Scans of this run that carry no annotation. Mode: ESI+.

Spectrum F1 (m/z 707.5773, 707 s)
big peaks: 707.5778, 365.1357
mid-size peaks: 366.1365
small peaks: 337.1083, 312.2935, 311.2920, 310.2852

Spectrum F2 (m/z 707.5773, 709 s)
big peaks: 707.5755, 365.1342
mid-size peaks: 366.1379
small peaks: 705.5577, 497.3268, 427.2048, 310.2754, 309.2764

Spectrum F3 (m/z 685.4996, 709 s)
big peaks: 682.5737, 403.2434, 401.2254
mid-size peaks: 685.4970, 683.5315, 683.4780, 681.5575, 404.2430, 402.2385, 117.0887

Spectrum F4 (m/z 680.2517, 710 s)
big peaks: 365.1349, 337.1019
mid-size peaks: 366.1345, 338.1058, 283.2610
small peaks: 284.2625

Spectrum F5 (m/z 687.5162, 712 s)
big peaks: 687.5171, 685.5441, 403.2443
mid-size peaks: 685.4969, 684.5447, 404.2599, 403.1879, 402.2342, 401.2274, 282.2701

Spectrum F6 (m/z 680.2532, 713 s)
big peaks: 365.1346, 337.1038
mid-size peaks: 366.1381, 283.2601
small peaks: 338.1068, 284.2659

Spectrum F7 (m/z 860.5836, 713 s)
big peaks: 793.6033, 792.5978
mid-size peaks: 858.7397, 857.8229, 857.6693, 814.6034, 794.6030, 547.4560, 147.1143, 125.0939

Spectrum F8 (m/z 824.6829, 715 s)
big peaks: 255.2297
mid-size peaks: 824.6885, 822.6848, 822.6428, 821.6219, 543.3448, 505.3382, 337.1016, 283.2641, 256.2319

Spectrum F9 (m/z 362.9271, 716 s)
big peaks: 163.0747, 105.0344
mid-size peaks: 243.0997, 164.0800, 105.0799
small peaks: 165.0946, 151.0953, 90.9785, 80.9509, 64.0783

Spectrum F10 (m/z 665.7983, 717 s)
big peaks: 663.5501
mid-size peaks: 365.1358
small peaks: 505.3355, 447.2894, 233.1743, 175.1296

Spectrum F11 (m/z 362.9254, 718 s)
big peaks: 164.0770, 163.0750, 105.0342
mid-size peaks: 265.1790, 243.0968, 226.9483, 158.9638, 106.0355
small peaks: 345.1564, 328.2330

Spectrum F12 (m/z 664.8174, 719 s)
big peaks: 563.3750, 447.2938, 438.2820, 365.1328, 233.1755, 175.1325, 117.0897, 115.0765
mid-size peaks: 622.4177, 157.1234

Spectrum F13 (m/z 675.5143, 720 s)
big peaks: 365.1346, 337.1035, 283.2616
mid-size peaks: 675.5173, 673.5102, 284.2665
small peaks: 564.3810, 366.1357, 359.2143, 303.1884

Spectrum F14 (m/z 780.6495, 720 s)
big peaks: 256.2376, 255.2291
mid-size peaks: 778.6121, 777.6219, 777.5851, 497.3271, 353.2064, 297.2729, 284.2626, 211.2110

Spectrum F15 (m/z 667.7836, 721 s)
big peaks: 667.7911, 665.5585, 664.5521, 505.3327, 447.2917, 409.2613, 365.1311, 175.1335
mid-size peaks: 157.1206, 117.0904

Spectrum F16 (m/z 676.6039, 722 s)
big peaks: 365.1340, 337.1023
mid-size peaks: 366.1364, 284.2616, 283.2600
small peaks: 674.4969, 673.5009, 338.1075

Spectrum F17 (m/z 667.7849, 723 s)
big peaks: 667.7836, 665.5629, 664.5538, 621.4155, 505.3313, 447.2892, 233.1742, 175.1313
mid-size peaks: 438.2872, 117.0903

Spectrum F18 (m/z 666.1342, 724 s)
big peaks: 664.5545, 663.5493
mid-size peaks: 621.4128, 563.3740, 505.3339, 447.2932, 389.2491, 233.1729, 215.1421, 175.1319

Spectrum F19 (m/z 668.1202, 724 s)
big peaks: 668.1182, 665.5559, 664.5572, 621.4173, 505.3300, 447.2943, 438.2846, 325.1996
mid-size peaks: 563.3757, 389.2536

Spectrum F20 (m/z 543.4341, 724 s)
big peaks: 259.1670
mid-size peaks: 541.4323, 496.4339, 283.2599, 261.1693, 260.1726, 233.0847, 151.1080, 107.9703
small peaks: 261.1084

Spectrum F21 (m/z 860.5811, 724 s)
big peaks: 793.5968, 792.5947
mid-size peaks: 857.6359, 680.6187, 662.6086, 543.4255, 175.1470
small peaks: 794.6178, 724.5691, 365.1274

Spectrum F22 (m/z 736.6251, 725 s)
big peaks: 283.2619, 255.2300
mid-size peaks: 453.2882, 411.3559, 389.2471, 365.1398, 297.2731, 256.2349, 175.1360, 153.0909

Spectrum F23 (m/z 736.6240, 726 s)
big peaks: 255.2318
mid-size peaks: 736.6215, 734.5456, 733.6172, 453.2978, 451.2828, 411.3622, 297.2733, 283.2628, 256.2310

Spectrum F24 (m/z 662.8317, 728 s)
big peaks: 621.4161, 563.3760, 505.3329, 447.2930, 389.2502, 309.2774, 233.1749, 175.1322, 157.1212, 117.0910

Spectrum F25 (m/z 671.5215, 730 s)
big peaks: 671.5233, 668.7918, 668.4517, 668.1237, 667.7893, 387.2440
mid-size peaks: 667.4643, 602.5098, 389.2310, 329.2448

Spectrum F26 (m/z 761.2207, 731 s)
big peaks: 759.5872, 251.1837, 233.1737, 175.1331, 117.0898, 115.0749
mid-size peaks: 737.5193, 447.2878, 445.2328, 186.1263

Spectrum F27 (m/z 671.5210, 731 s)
big peaks: 668.4606, 668.1223, 667.7875
mid-size peaks: 671.5219, 668.7916, 603.5156, 602.5073, 387.2464, 359.2222, 309.2819

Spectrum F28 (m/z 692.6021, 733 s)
big peaks: 667.7853, 283.2651, 255.2304
mid-size peaks: 690.5386, 689.5321, 669.4452, 668.1273, 667.4509, 297.2769, 256.2328

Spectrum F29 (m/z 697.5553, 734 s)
big peaks: 697.5588
mid-size peaks: 695.5791, 695.5332, 631.4651, 401.2217, 361.2268, 285.1809, 283.2594, 256.2330
small peaks: 387.2513

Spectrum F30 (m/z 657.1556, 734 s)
big peaks: 309.2782
mid-size peaks: 655.5223, 654.5403, 654.5029, 653.5262, 563.3706, 389.2458, 310.2807, 233.1767, 117.0920

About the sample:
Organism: Homo sapiens
MS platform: maXis
Study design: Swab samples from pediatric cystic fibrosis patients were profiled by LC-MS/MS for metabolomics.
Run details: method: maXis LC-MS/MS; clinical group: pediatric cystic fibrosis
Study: Pediatric CF samples
Tags: Cystic fibrosis, pediatric
